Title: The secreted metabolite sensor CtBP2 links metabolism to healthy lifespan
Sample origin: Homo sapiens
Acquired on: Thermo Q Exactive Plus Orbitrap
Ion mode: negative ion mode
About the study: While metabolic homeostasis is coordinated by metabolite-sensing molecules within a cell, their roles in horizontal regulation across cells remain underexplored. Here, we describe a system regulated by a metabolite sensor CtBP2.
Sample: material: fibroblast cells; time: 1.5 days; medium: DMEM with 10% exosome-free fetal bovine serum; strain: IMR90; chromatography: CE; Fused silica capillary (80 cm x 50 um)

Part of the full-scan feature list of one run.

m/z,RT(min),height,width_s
94.980,17.81,5.5e4,7
76.970,17.84,1.8e4,3
144.992,17.84,5.3e3,39
108.996,17.85,4.1e4,4
75.561,17.85,2.1e4,12
409.145,17.88,5.0e3,70
94.980,17.89,5.6e4,7
334.879,17.89,1.6e4,75
555.993,17.95,5.6e3,7
76.970,17.96,2.0e4,5
75.561,17.99,2.1e4,3
108.996,18.00,3.5e4,3
94.980,18.02,5.2e4,5
98.974,18.02,1.0e4,11
96.960,18.05,8.0e3,2
108.996,18.07,4.3e4,5
176.936,18.08,5.1e4,25
75.561,18.09,2.3e4,7
510.858,18.09,9.3e3,75
155.002,18.10,1.4e4,69
76.970,18.13,1.9e4,8
108.996,18.15,4.2e4,6
76.970,18.18,1.9e4,3
176.936,18.24,4.7e4,11
352.890,18.25,6.3e3,73
144.992,18.34,5.0e3,22
176.936,18.35,4.7e4,3
555.993,18.35,6.0e3,7
174.947,18.36,4.9e4,48
73.029,18.36,1.4e4,82
80.963,18.36,6.5e3,39
76.970,18.37,1.9e4,5
115.003,18.39,2.1e4,3
75.561,18.39,2.5e4,27
683.018,18.39,5.3e3,22
94.980,18.40,5.3e4,3
98.974,18.41,8.5e3,15
158.925,18.44,1.3e4,5
98.974,18.46,9.4e3,2
115.004,18.47,7.0e4,5
212.980,18.48,2.2e4,9
555.993,18.49,4.9e3,7
76.970,18.50,1.9e4,11
98.974,18.51,9.0e3,3
94.980,18.52,5.2e4,10
176.936,18.54,4.8e4,11
98.974,18.54,9.2e3,3
80.963,18.57,7.0e3,40
108.996,18.58,4.0e4,12
158.925,18.58,1.2e4,11
94.980,18.62,5.0e4,4
76.970,18.64,1.8e4,2
96.960,18.64,7.3e3,2
73.029,18.70,1.5e4,81
76.970,18.71,1.9e4,4
87.009,18.71,7.1e3,2
191.013,18.72,5.2e3,6
111.009,18.77,3.3e4,5
555.994,18.77,5.1e3,4
75.561,18.77,2.3e4,9
484.950,18.78,4.1e4,14
481.023,18.78,3.7e4,16
544.965,18.78,6.3e3,3
312.942,18.78,5.6e3,20
408.955,18.78,4.9e3,13
87.009,18.79,1.2e4,9
288.996,18.81,7.1e4,16
386.973,18.81,6.9e4,18
108.996,18.81,4.1e4,7
191.015,18.81,1.0e4,7
582.926,18.81,8.8e3,13
383.046,18.82,1.8e4,11
191.016,18.82,1.2e4,7
94.980,18.84,4.8e4,17
108.996,18.84,4.1e4,5
76.970,18.84,1.9e4,8
191.024,18.84,9.7e3,5
310.978,18.84,6.8e3,12
96.971,18.84,6.2e3,4
173.009,18.84,4.9e3,9
174.947,18.84,4.1e4,7
494.969,18.84,6.5e3,7
154.947,18.84,5.4e3,61
191.024,18.86,7.6e3,5
387.976,18.86,5.1e3,16
76.970,18.89,1.6e4,6
87.009,18.91,6.0e3,5
192.023,18.92,3.9e4,3
176.936,18.94,3.9e4,8
94.980,18.97,5.2e4,6
158.925,18.98,1.2e4,15
174.947,19.00,4.5e4,9
76.970,19.03,2.1e4,3
75.561,19.04,2.1e4,18
76.970,19.06,1.6e4,2
176.936,19.07,5.4e4,8
94.981,19.07,5.2e4,2
98.974,19.10,9.4e3,6
108.996,19.11,3.9e4,6
176.936,19.15,5.0e4,20
76.970,19.15,1.9e4,8
80.963,19.15,6.6e3,28
108.996,19.18,3.8e4,5
94.980,19.21,5.5e4,17
75.561,19.22,2.6e4,7
76.970,19.22,1.9e4,2
158.925,19.22,1.4e4,24
98.974,19.22,9.1e3,7
76.970,19.30,1.9e4,7
108.996,19.32,4.2e4,6
96.960,19.32,8.6e3,2
144.992,19.32,4.9e3,51
98.974,19.33,1.0e4,6
78.958,19.35,4.9e3,2
75.561,19.36,2.1e4,11
76.970,19.37,1.7e4,3
209.009,19.37,1.3e4,3
94.981,19.38,5.3e4,4
236.902,19.41,1.2e4,144
173.009,19.43,6.7e4,4
494.969,19.43,7.2e3,3
76.970,19.44,2.0e4,5
96.968,19.44,6.6e3,12
389.290,19.45,7.0e3,45
555.994,19.48,5.2e3,4
404.962,19.49,4.9e3,10
165.019,19.51,2.2e4,7
173.009,19.52,1.2e5,10
94.980,19.52,5.4e4,17
129.019,19.52,1.9e4,13
209.009,19.53,1.2e5,11
306.986,19.53,3.2e4,11
76.970,19.53,2.1e4,5
104.001,19.53,1.5e4,6
85.029,19.54,1.0e4,11
111.009,19.54,5.6e3,11
104.001,19.56,1.3e4,5
98.974,19.58,1.0e4,24
555.993,19.58,5.9e3,9
76.970,19.60,2.0e4,4
80.963,19.60,6.3e3,18
108.996,19.66,4.5e4,5
76.970,19.67,2.1e4,7
176.936,19.71,4.8e4,3
75.561,19.71,2.2e4,22
494.969,19.71,6.5e3,5
154.947,19.77,5.5e3,30
108.996,19.79,4.1e4,6
98.974,19.81,9.0e3,6
76.970,19.83,2.1e4,4
166.066,19.83,6.0e3,142
191.019,19.85,1.1e5,13
386.973,19.85,1.5e4,12
288.996,19.85,8.1e3,12
484.950,19.85,5.4e3,10
75.561,19.86,1.9e4,12
192.023,19.87,7.4e3,11
181.072,19.89,1.0e5,2
279.048,19.89,3.5e4,2
241.093,19.89,2.6e4,2
377.025,19.89,1.4e4,2
176.936,19.90,4.7e4,16
94.980,19.92,5.3e4,19
80.963,19.92,5.5e3,7
108.996,19.93,3.6e4,2
108.996,19.97,3.7e4,4
96.960,19.97,7.7e3,3
73.029,19.98,1.3e4,10
96.968,19.99,8.3e3,11
279.048,20.00,1.1e4,2
80.963,20.00,7.0e3,15
76.970,20.02,2.1e4,11
174.947,20.03,5.2e4,51
108.996,20.04,3.9e4,6
96.968,20.10,7.7e3,9
94.980,20.11,5.1e4,13
176.936,20.12,4.9e4,9
96.960,20.13,8.9e3,3
108.996,20.14,4.2e4,7
76.970,20.14,2.4e4,4
75.561,20.15,2.1e4,11
158.925,20.20,1.5e4,54
144.992,20.20,5.9e3,46
94.980,20.23,5.3e4,3
98.974,20.23,1.0e4,29
108.996,20.24,4.0e4,2
181.071,20.24,2.9e4,2
241.093,20.24,8.5e3,2
108.996,20.25,3.8e4,3
94.980,20.28,5.0e4,3
75.561,20.29,2.1e4,7
96.959,20.33,8.0e3,4
176.936,20.41,5.3e4,25
75.561,20.41,2.2e4,3
155.002,20.42,1.5e4,145
178.972,20.42,6.2e3,76
76.970,20.46,1.8e4,4
108.996,20.51,4.2e4,7
158.925,20.51,1.3e4,17
154.947,20.51,5.7e3,20
